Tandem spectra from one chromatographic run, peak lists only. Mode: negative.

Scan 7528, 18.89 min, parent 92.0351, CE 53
strong (>30%): 92.035
medium (5-30%): 73.381 80.472 87.912

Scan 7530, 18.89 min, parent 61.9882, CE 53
strong (>30%): 61.988

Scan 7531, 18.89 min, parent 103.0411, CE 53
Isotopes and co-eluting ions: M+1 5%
strong (>30%): 52.880 56.257 59.014 61.464 62.584 63.526 63.968 92.845 93.657

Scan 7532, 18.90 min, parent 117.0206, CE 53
strong (>30%): 73.030 99.927

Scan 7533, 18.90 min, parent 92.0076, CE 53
strong (>30%): 53.649 57.649 64.183 67.677

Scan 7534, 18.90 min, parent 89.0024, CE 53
strong (>30%): 71.014 87.009

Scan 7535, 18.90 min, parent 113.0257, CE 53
strong (>30%): 68.996
medium (5-30%): 55.605 56.776

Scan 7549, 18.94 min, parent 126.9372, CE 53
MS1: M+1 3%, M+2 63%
strong (>30%): 70.109 82.947
medium (5-30%): 53.909 58.385

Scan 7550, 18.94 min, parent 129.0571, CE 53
strong (>30%): 62.032 84.944 91.977 96.077

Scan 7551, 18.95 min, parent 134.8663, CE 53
strong (>30%): 134.866
medium (5-30%): 52.910 65.013 90.057 91.973

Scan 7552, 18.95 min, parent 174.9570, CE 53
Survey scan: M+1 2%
strong (>30%): 90.972 118.968 146.963
medium (5-30%): 75.975 99.114 157.856

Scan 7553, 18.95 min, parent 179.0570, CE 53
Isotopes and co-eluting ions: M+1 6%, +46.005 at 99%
strong (>30%): 57.975 65.251 71.525 74.986 97.137 134.724

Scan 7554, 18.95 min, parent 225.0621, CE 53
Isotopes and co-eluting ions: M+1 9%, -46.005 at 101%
strong (>30%): 59.597 66.460 159.752

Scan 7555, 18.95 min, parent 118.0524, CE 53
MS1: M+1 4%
strong (>30%): 56.987 60.914 72.195 74.025 89.466 107.623

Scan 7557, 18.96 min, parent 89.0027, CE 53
strong (>30%): 71.014 87.009

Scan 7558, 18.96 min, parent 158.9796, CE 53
strong (>30%): 54.493 57.697 67.561 73.040 75.582 131.772 148.035

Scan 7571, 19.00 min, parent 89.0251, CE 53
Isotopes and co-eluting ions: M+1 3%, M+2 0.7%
strong (>30%): 89.025
weak (<5%): 71.014 87.009

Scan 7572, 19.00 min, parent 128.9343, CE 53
strong (>30%): 62.383 84.944 100.297 107.171 108.654 108.774

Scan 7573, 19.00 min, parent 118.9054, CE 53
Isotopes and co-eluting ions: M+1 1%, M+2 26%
strong (>30%): 50.034 54.198 60.178 70.240 70.854 74.639 77.185 117.123

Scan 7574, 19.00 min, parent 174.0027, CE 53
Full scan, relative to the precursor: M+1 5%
strong (>30%): 61.988

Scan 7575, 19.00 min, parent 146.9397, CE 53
strong (>30%): 61.988
medium (5-30%): 89.025
weak (<5%): 75.879 125.018

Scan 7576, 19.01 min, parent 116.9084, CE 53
strong (>30%): 51.742 54.318 64.947 99.927 111.265

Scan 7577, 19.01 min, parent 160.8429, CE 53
strong (>30%): 160.843
medium (5-30%): 51.024 59.065 88.123

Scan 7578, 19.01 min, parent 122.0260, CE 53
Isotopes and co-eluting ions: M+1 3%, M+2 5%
strong (>30%): 61.892 65.014 66.035 94.031 107.008 122.027

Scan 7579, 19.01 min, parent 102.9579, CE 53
strong (>30%): 57.034 59.014 73.030 76.915

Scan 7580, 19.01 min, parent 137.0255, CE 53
strong (>30%): 93.035 137.025
medium (5-30%): 69.955 123.964

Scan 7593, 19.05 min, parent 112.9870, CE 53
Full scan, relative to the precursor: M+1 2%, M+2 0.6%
strong (>30%): 68.996
medium (5-30%): 51.286 52.213 52.649 57.542 57.760 65.525 65.595 67.019 67.436 97.344 97.845 98.279

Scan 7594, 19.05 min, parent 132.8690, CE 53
strong (>30%): 132.869
medium (5-30%): 54.756 56.330 66.224 74.063 84.541 88.148

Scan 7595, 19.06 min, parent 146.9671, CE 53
strong (>30%): 61.988
medium (5-30%): 74.996 87.926 89.025 102.950 140.127
weak (<5%): 68.919

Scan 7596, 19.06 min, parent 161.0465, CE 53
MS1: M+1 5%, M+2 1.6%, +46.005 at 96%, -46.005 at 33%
strong (>30%): 66.933 73.030 73.900
medium (5-30%): 59.014

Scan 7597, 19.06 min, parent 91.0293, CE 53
strong (>30%): 57.836 57.962 77.265 79.471 84.457 91.030

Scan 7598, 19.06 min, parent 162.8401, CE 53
strong (>30%): 57.109 73.285 74.623 76.854 143.994 146.382 162.841

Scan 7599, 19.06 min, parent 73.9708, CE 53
strong (>30%): 50.794 53.358 54.964 55.539 57.165 58.141 59.988 61.576

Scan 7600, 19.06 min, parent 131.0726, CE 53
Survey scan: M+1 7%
strong (>30%): 54.075 66.921 69.088 85.066 103.945

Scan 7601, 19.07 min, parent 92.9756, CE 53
strong (>30%): 51.328 64.921 79.004

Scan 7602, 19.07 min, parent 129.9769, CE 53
strong (>30%): 52.454 61.988 62.812 63.356 67.149 102.268 127.114

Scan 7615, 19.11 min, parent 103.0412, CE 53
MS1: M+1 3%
strong (>30%): 57.034 59.014 73.030 103.041

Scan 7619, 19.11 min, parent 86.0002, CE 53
strong (>30%): 59.043 67.452 70.181 86.000

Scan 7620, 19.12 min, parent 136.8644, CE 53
strong (>30%): 93.035 136.864
medium (5-30%): 91.976 93.021

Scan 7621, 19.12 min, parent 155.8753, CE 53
strong (>30%): 57.976
medium (5-30%): 53.137 64.604 73.311 87.775 89.874 112.308 147.614 155.875

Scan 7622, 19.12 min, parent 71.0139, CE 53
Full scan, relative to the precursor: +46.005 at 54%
strong (>30%): 71.014 71.415

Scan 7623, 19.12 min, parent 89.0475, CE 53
strong (>30%): 71.014 87.009
medium (5-30%): 72.993

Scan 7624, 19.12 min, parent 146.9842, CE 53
strong (>30%): 61.988
medium (5-30%): 64.973 69.897 89.025

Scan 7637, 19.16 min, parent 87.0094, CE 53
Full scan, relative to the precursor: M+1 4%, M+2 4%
strong (>30%): 64.534 73.001 87.010
medium (5-30%): 50.639

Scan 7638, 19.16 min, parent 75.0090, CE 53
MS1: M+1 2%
strong (>30%): 75.009
medium (5-30%): 51.412 52.975 54.123 58.340

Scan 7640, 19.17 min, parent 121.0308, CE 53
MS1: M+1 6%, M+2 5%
strong (>30%): 121.031
medium (5-30%): 70.486 72.005 96.373 118.407

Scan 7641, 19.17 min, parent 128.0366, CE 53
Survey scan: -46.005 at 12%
strong (>30%): 58.232 64.203 73.762 83.532 85.239 88.369 115.974 128.037

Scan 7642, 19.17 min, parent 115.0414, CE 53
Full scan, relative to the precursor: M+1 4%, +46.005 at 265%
strong (>30%): 100.346

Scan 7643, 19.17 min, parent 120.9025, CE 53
strong (>30%): 54.243 54.597 63.619 113.408 117.380

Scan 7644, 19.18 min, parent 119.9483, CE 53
strong (>30%): 61.988
medium (5-30%): 51.877 57.246 89.507 90.377 95.715 116.503

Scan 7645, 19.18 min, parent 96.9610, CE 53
strong (>30%): 78.959 79.958 96.961
medium (5-30%): 85.546

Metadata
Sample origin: Rattus norvegicus
Mass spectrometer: Thermo Q Exactive Orbitrap
Time: 3 weeks treatment
Treatment: fluoxetine
Material: serum
Health: control (group housed)
Dose: 15 mg/kg/day
Run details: group: Control
Project: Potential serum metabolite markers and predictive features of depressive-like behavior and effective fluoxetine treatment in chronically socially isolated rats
